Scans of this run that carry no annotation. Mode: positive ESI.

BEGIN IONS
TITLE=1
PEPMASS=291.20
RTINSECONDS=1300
99.0098 3
118.8766 3
121.1107 3
123.1314 6
130.9968 2
148.9459 1
163.0551 2
166.9194 2
170.1213 3
177.0343 2
181.0386 4
183.0520 8
189.0836 2
199.1270 1
201.2340 18
203.0399 1
205.0714 9
207.1289 8
209.2156 7
210.9082 2
213.2156 4
213.8769 2
217.2551 25
219.2192 51
225.2266 4
226.9877 4
231.0740 15
235.2253 8
237.0790 30
249.2118 13
250.2807 2
255.2044 33
264.2088 2
273.1375 100
274.0427 2
276.9604 5
END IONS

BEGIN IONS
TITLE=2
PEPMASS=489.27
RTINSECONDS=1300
169.0880 7
187.2293 19
227.0819 8
245.1939 3
273.3126 6
310.1368 2
322.1937 2
355.8777 4
369.1548 4
370.9430 2
373.3324 52
383.9761 7
389.8163 8
406.1743 4
426.2818 6
429.0833 1
431.3274 100
436.5260 3
446.9908 10
450.8506 9
452.1364 6
460.8807 2
465.5286 2
470.7624 18
472.0471 2
END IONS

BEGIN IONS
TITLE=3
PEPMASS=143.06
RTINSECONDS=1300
54.9167 2
69.9570 6
81.0566 3
82.8776 3
89.1229 2
89.8656 7
97.0538 30
99.9962 11
101.0321 37
101.9110 36
107.0370 6
110.9191 9
114.9518 2
122.1165 13
124.9325 100
END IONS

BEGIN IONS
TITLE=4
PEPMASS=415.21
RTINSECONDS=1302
118.9259 100
132.9983 6
149.1146 6
175.0288 5
185.0000 2
186.1667 2
199.9542 5
223.1013 15
251.2962 2
258.8681 9
265.2903 5
270.1964 4
271.0289 5
279.0407 6
289.1944 6
295.1518 17
301.9206 72
302.7053 6
329.3599 6
332.0375 5
333.3767 4
336.6830 17
337.2142 2
346.8530 30
355.3675 5
357.2584 30
363.0759 8
369.2037 26
373.0327 9
373.9915 23
376.9971 20
379.1686 39
383.1230 18
396.1266 3
396.7473 14
397.3937 17
END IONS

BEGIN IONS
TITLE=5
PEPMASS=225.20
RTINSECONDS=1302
83.0306 3
93.9403 14
94.9663 5
97.0797 3
98.9455 2
99.9455 100
109.0522 9
111.0913 5
113.1294 2
123.0337 11
134.0763 5
146.9231 8
148.9595 14
161.1673 15
164.9560 10
166.0957 8
167.0000 1
168.9511 5
170.1091 3
175.1909 6
178.1674 4
178.9653 28
179.9406 2
180.8532 7
182.9325 30
184.7906 2
188.9946 9
193.0833 1
196.1965 3
197.1618 35
198.1737 7
204.1034 14
207.1679 58
209.2148 2
211.2047 5
END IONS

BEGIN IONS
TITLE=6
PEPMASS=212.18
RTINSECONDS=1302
93.9759 10
94.9217 2
105.8825 2
118.9820 10
124.0176 1
130.0925 1
152.1662 6
170.0742 100
170.9684 6
175.8598 2
194.1222 14
195.0501 18
END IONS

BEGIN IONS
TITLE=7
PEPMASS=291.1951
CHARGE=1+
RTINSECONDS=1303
136.9650 1
144.9520 1
147.9798 2
158.1169 4
159.0555 2
170.1123 2
179.1798 4
200.1684 2
202.1422 3
210.2146 3
212.0261 2
218.1647 2
219.1440 100
220.2213 12
224.2384 3
226.2854 6
227.1722 6
227.8837 3
234.2438 1
238.1583 5
247.0200 7
249.2539 2
251.0244 4
256.1463 8
274.1453 12
276.3118 2
END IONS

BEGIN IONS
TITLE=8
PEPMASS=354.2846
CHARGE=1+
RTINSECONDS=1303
103.1139 46
104.0351 16
119.1157 4
153.0317 4
161.1132 7
171.1516 13
175.1034 100
175.9669 54
199.9110 24
204.2427 9
212.2453 6
217.1765 11
232.8248 23
243.3075 17
257.1096 22
261.1132 4
265.1383 3
267.2226 3
271.0498 5
277.0103 6
283.0767 6
295.1153 16
296.7848 11
301.1484 14
309.2629 14
310.1101 14
311.3548 12
313.2046 47
314.2408 29
319.0883 19
323.3597 15
327.2680 27
331.1565 18
336.3862 4
336.9495 21
337.7716 30
END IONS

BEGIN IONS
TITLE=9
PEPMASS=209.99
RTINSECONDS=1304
79.0218 2
83.9466 4
95.0302 3
96.8699 7
106.9992 13
125.1321 6
126.1286 2
127.1325 100
128.1032 19
132.0714 5
133.9498 4
137.0292 2
140.1782 4
150.0844 15
152.1812 10
153.0957 9
154.0503 23
165.0674 13
166.0930 9
166.9956 17
168.1343 22
169.0108 33
173.9625 17
179.1953 4
181.2040 25
187.1969 2
189.0328 18
192.0930 40
193.1246 47
194.0598 61
195.1406 19
END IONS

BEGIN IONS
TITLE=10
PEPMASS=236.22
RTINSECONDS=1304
127.0731 2
138.0427 1
149.9510 2
163.1308 4
177.0831 1
180.0229 6
195.0887 12
204.1612 1
215.9340 3
218.1896 7
219.0604 100
END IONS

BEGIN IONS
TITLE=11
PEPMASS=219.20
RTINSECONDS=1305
70.9708 1
72.9649 1
88.9483 40
101.0412 4
106.9190 10
124.8682 1
129.9316 1
135.0701 1
145.0322 100
163.0196 38
174.9765 1
177.1208 1
178.0411 2
183.0295 1
190.9323 1
198.1811 4
200.9868 5
203.0350 16
204.0287 2
END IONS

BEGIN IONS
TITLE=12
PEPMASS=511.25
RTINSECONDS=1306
251.1967 3
252.0314 1
267.0950 13
276.2819 2
308.0335 3
325.3354 5
354.7786 3
365.3621 23
375.0736 3
382.3240 6
383.2183 13
389.2249 8
395.0783 18
413.1757 100
414.2750 4
424.0282 2
429.2971 12
431.9893 6
435.3793 11
438.2051 2
453.2075 18
454.2756 4
457.0431 2
464.8007 5
469.3000 6
470.2001 3
472.8688 2
474.8008 12
493.2658 5
502.9414 8
END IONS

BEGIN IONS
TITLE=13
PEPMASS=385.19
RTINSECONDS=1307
117.1163 3
165.0341 1
202.9744 10
207.9758 3
220.9200 6
229.1955 1
233.0499 4
264.9554 3
277.2392 39
291.0477 4
311.9469 6
317.0028 2
320.9462 4
323.3381 5
331.1943 27
334.9783 5
339.2238 3
342.0501 2
344.3658 6
349.0152 79
349.6667 1
366.1747 3
366.9921 100
END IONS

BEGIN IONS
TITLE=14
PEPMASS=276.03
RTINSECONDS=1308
82.9507 4
94.9691 4
104.9774 9
108.9858 9
119.0795 13
124.9518 3
128.1232 10
133.0078 13
135.0769 16
145.1328 6
150.1190 15
151.1822 14
161.0915 17
168.1984 4
169.8976 17
194.0695 10
214.9862 8
216.0906 24
217.2508 24
230.1556 11
230.9460 4
233.2189 15
234.7741 100
242.1464 12
243.1116 11
246.0833 2
247.9498 8
253.0387 11
254.8657 14
258.1087 48
258.9189 24
260.2394 16
261.1719 31
END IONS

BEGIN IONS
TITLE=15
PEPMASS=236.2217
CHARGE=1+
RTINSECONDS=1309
123.0825 2
136.8707 2
138.8623 2
153.0744 5
155.0206 4
159.2067 7
161.1738 2
163.0607 2
166.9832 3
175.2020 2
179.1934 2
180.9205 2
187.1112 2
193.1029 4
194.9020 14
195.8072 15
201.0659 10
209.0361 5
216.0757 2
218.9266 71
220.1028 100
222.1963 6
END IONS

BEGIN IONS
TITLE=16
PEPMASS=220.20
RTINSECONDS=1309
87.8882 2
88.9229 46
90.0297 26
101.9876 5
106.9953 8
107.9814 2
112.0927 10
124.1077 7
135.9860 5
138.0362 12
145.0317 62
146.0218 100
150.1187 4
161.0418 6
163.1633 13
163.9995 47
177.0858 16
178.9697 29
179.8653 2
188.2090 1
192.0431 2
199.0876 23
200.0203 8
202.2497 11
203.0039 34
204.1196 5
204.9590 1
208.2135 16
209.0504 17
END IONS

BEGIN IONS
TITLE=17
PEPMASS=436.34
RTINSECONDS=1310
138.9701 4
164.9593 3
232.7500 1
270.2815 8
303.2281 6
338.1952 6
343.8784 2
352.3291 6
367.1224 2
372.9011 13
375.3053 3
376.4457 3
383.1667 2
391.1061 100
393.1793 12
417.0333 3
418.4734 22
END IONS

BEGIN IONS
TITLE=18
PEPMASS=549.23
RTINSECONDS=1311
172.9520 2
203.2212 6
213.0616 25
220.1709 4
231.2267 13
305.3489 11
323.1703 24
329.1341 4
347.0646 5
362.9648 12
395.1187 1
439.2191 1
451.1681 6
471.2897 2
488.4488 3
491.4297 5
496.0040 3
499.0321 6
503.0247 9
505.3206 3
507.9781 6
510.4393 7
512.6611 5
513.2375 5
520.9869 6
531.2260 100
540.8079 3
END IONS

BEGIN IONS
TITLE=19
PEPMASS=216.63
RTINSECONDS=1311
98.8637 2
110.9413 3
111.9574 4
123.0464 2
127.0828 8
131.0314 2
133.1700 5
134.0719 6
134.9976 21
139.1028 8
146.0862 4
148.9077 5
155.9049 27
156.8455 7
158.0011 14
161.0000 2
164.1695 8
171.1466 5
172.1294 4
172.9462 22
174.9367 96
175.9831 16
176.9479 7
179.0403 2
183.9967 4
188.1237 2
197.9712 100
199.0636 85
201.0309 3
205.0338 14
END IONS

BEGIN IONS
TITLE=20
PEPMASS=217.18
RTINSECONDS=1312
72.9519 8
104.8902 4
110.9899 11
118.8976 3
123.0342 2
127.0304 29
132.0355 3
133.0340 3
135.0146 5
139.0424 3
144.8873 7
148.1667 1
155.1162 2
159.0318 2
161.0547 14
162.1668 6
170.8328 20
173.0580 6
174.0309 3
174.8809 19
175.7958 95
180.2113 2
181.0871 3
184.8837 23
186.8978 9
189.1709 21
196.2459 28
199.1011 100
199.8431 2
203.1082 2
END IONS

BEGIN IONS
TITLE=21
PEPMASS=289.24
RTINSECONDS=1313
119.0295 5
120.8832 3
124.9546 4
145.0226 35
147.1224 5
157.0788 9
159.0905 6
169.0276 5
172.9878 9
174.1245 3
181.1667 1
185.0447 2
191.1303 4
197.1455 20
200.8969 9
203.0130 94
205.0432 4
209.9522 7
211.0002 5
220.8752 23
225.0822 5
227.1098 3
235.2108 5
243.0691 7
244.2697 9
247.2402 9
247.8563 41
253.1978 23
257.2009 8
258.0789 7
259.9674 4
261.1587 16
265.7198 14
270.7289 18
271.2996 100
272.2061 6
END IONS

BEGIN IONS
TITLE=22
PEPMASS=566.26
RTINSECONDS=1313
230.9901 9
305.1885 17
322.9883 23
372.1242 5
414.9167 1
453.0676 6
481.2637 12
484.7827 5
494.8817 2
506.2932 4
520.6359 3
523.5303 4
525.0142 12
531.2480 100
547.3389 8
548.9456 33
END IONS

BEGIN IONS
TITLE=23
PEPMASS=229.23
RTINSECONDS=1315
123.1463 1
130.0720 100
151.1093 1
155.1806 1
155.9796 14
169.1709 2
183.0600 1
187.0659 2
187.9635 2
211.0208 10
END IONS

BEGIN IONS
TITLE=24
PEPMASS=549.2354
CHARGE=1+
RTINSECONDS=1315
167.1128 4
231.2222 15
232.1414 8
243.3004 12
255.1667 1
272.1464 7
281.2784 6
321.1696 7
322.8333 3
324.3363 12
362.2502 5
383.2774 6
398.4621 3
404.1667 3
416.2128 2
423.1589 6
449.2500 2
471.2017 5
489.4014 9
491.7506 8
507.0551 16
508.9492 10
532.1727 100
532.7469 16
536.3127 14
END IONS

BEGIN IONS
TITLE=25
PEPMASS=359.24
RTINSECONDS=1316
117.9485 2
139.0142 8
143.1667 1
146.0381 5
149.0343 4
155.1048 29
165.2001 7
188.1251 3
201.1322 4
221.2221 8
228.9495 4
232.9524 4
237.0416 6
239.1667 2
274.1313 3
276.1534 12
276.9342 20
278.1737 19
285.8371 8
288.8783 3
300.2375 7
302.1201 4
313.3692 4
314.2797 3
314.8421 7
317.2456 25
317.9687 29
322.8672 4
325.9884 15
340.1210 2
341.1326 100
END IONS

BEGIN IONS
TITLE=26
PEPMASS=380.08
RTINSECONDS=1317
118.9912 2
160.1689 2
167.9169 100
171.2020 1
185.2275 2
212.9934 85
235.0176 1
254.1349 2
307.2583 1
311.1302 3
323.2237 2
333.8659 2
343.9104 2
362.0148 4
362.8044 4
END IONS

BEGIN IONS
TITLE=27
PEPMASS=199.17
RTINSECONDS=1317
69.0466 4
73.9700 8
79.9056 5
80.9844 16
82.0700 4
82.9811 42
85.8915 9
87.0366 6
91.0895 5
93.1096 19
94.0575 10
95.0469 11
95.9825 14
97.0453 84
98.1345 14
101.0938 6
107.0684 9
108.0420 14
110.1225 13
111.0907 28
115.1173 4
124.0646 3
125.0542 4
129.0029 6
139.1480 7
140.1818 4
143.0800 8
153.1409 87
156.9466 22
157.9357 53
163.1285 11
169.1290 8
178.0145 6
181.1326 100
182.1006 3
188.9013 7
END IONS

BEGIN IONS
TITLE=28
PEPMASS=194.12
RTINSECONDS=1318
58.0004 10
82.9971 2
85.0435 1
99.8980 7
108.9731 3
111.8678 1
119.9904 4
120.8651 1
134.9689 64
136.1598 2
137.9848 2
150.9304 2
152.0074 4
152.8337 100
155.8322 2
161.9850 2
166.0409 35
170.9579 3
173.0394 4
176.1244 7
177.0818 8
179.0250 7
END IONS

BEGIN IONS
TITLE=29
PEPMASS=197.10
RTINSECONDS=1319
84.0236 2
95.0347 9
95.9951 1
98.0726 3
104.9915 100
118.9406 51
123.1441 6
126.9998 2
128.9507 1
133.0404 5
135.1076 12
135.9875 2
137.1282 3
140.9733 35
155.9283 4
161.1096 7
169.0951 5
175.8316 2
178.1611 2
178.9790 62
182.0546 3
END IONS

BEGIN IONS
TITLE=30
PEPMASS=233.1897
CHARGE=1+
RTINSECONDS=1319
90.9523 2
104.9586 1
121.0332 3
122.9661 7
125.0912 4
135.9429 3
150.9759 2
161.0383 1
163.1081 5
165.1367 3
167.1568 2
175.1382 3
176.9950 2
179.0086 100
180.1034 4
193.1602 7
194.0520 33
199.0605 2
207.0596 3
211.0954 3
213.9763 5
217.1585 15
218.1314 8
219.0738 80
219.8215 3
225.8039 1
END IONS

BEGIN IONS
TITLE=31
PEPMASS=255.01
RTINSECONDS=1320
87.9370 100
96.9610 7
109.1308 9
120.9794 2
130.1024 18
133.1265 2
141.1161 2
154.1173 1
155.0722 6
157.0140 5
161.0501 4
170.9692 2
172.1751 2
173.0741 8
174.9227 3
181.2270 3
185.2039 2
188.0673 2
190.9802 2
194.8862 3
197.1548 19
198.1241 47
199.2329 12
205.1670 4
212.1669 8
213.1240 4
218.1632 2
218.9915 4
223.0702 2
225.1755 2
227.0720 2
236.2552 6
237.1723 52
238.1985 5
240.3033 3
245.0763 4
END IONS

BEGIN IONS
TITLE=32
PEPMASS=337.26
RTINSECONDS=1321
103.0462 3
115.0000 2
119.9676 3
149.1289 6
161.0930 8
175.0246 10
197.0458 5
208.9819 15
211.1312 3
219.0836 6
263.1267 6
273.0208 3
277.1098 8
282.2500 2
287.1431 16
291.0705 10
291.8571 4
294.8244 11
296.0000 1
301.2000 11
308.9521 6
310.1178 13
319.0520 100
320.2813 5
END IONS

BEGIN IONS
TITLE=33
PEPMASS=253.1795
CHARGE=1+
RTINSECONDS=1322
87.9139 2
122.0753 1
156.0672 1
160.0389 1
170.0259 4
181.1922 3
197.0203 42
198.0080 100
203.2551 4
209.0312 1
212.9518 5
226.1217 1
227.0655 3
236.1445 5
236.9916 1
241.1976 2
END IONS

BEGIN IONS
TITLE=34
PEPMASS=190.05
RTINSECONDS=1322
77.0280 3
105.0252 3
115.0925 5
119.1199 6
140.0833 1
144.8999 16
146.0383 4
148.0394 6
148.8887 100
155.0375 7
159.9177 7
162.1598 32
163.1215 4
169.1197 27
171.1817 15
172.1555 33
END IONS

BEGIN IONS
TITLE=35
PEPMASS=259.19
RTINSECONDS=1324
107.0295 3
107.8681 2
120.0775 2
122.8764 1
129.0084 11
147.0531 43
164.8897 3
171.0978 6
173.0392 2
174.9679 1
177.0633 4
186.2024 1
193.0428 1
197.2312 2
199.2444 6
201.1872 2
213.0804 9
215.0485 3
216.1886 1
216.9085 5
217.9400 8
223.1683 3
226.0927 4
227.1473 2
231.1990 10
241.0074 100
241.9249 2
END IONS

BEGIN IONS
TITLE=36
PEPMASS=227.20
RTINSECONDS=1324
67.0781 5
79.0162 5
80.9513 6
83.0402 8
84.9722 3
94.8786 30
97.0413 7
98.9552 2
107.0673 10
113.0379 4
119.0139 2
121.0017 25
123.0327 12
128.9931 2
132.9761 6
134.9101 27
139.1221 2
140.9822 5
145.1739 6
149.0642 18
158.8788 11
164.9292 9
166.1297 4
167.0428 6
171.0062 3
177.0945 8
183.1327 4
185.1364 7
185.9431 11
187.1153 2
191.1157 49
194.9512 14
198.9881 8
205.8184 6
209.1317 100
209.8905 6
END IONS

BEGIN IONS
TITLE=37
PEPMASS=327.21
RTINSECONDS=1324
109.1313 2
122.9071 4
144.8375 5
149.1225 15
164.1355 2
186.1343 20
189.9513 3
195.0114 6
201.0402 10
213.0821 7
214.9729 3
219.1243 3
227.9513 5
229.2382 11
231.1542 6
232.9844 11
242.9413 3
250.2881 4
253.1962 7
257.0110 7
267.3346 12
269.0458 4
270.3297 7
271.1855 22
277.3059 7
280.8416 11
281.6998 5
285.2014 10
285.8889 20
287.2919 4
289.2798 4
290.9729 14
309.1595 100
END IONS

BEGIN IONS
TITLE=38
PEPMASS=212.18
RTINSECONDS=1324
93.9496 11
118.9455 7
166.8377 2
170.0442 100
170.7985 4
177.1746 2
191.9562 1
194.1678 5
195.0901 11
END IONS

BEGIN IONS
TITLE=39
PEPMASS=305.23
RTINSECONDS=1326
151.1644 2
170.9844 7
191.1504 2
199.1063 100
199.9904 1
203.1688 2
205.9284 2
207.1189 1
210.9082 1
212.7527 1
237.0520 2
245.1755 1
249.1591 6
259.2459 3
260.9286 2
263.7463 7
271.0717 1
276.8673 3
287.1574 8
295.7177 3
END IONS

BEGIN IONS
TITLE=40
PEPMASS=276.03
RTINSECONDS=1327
108.0969 3
114.9481 1
140.0350 2
147.9703 1
154.9078 2
168.0900 11
168.9249 4
169.9751 100
177.1549 3
185.1163 1
189.1827 2
202.0623 2
203.1092 1
212.1458 4
219.9404 6
224.8233 2
231.1109 4
233.9945 11
234.7975 34
244.2801 2
247.1128 2
257.1038 2
258.2127 10
259.1714 3
263.8948 5
END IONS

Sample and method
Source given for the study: sea water
Instrument: TSQ Vantage (Thermo Scientific)
Material: surface seawater
Setting: coastal bay, surface water
Method: reverse phase LC, TSQ Vantage SRM, ESI
Title: MetaboLights MTBLS293 - GNPS Metabolites from surface seawater collected in Narragansett Bay
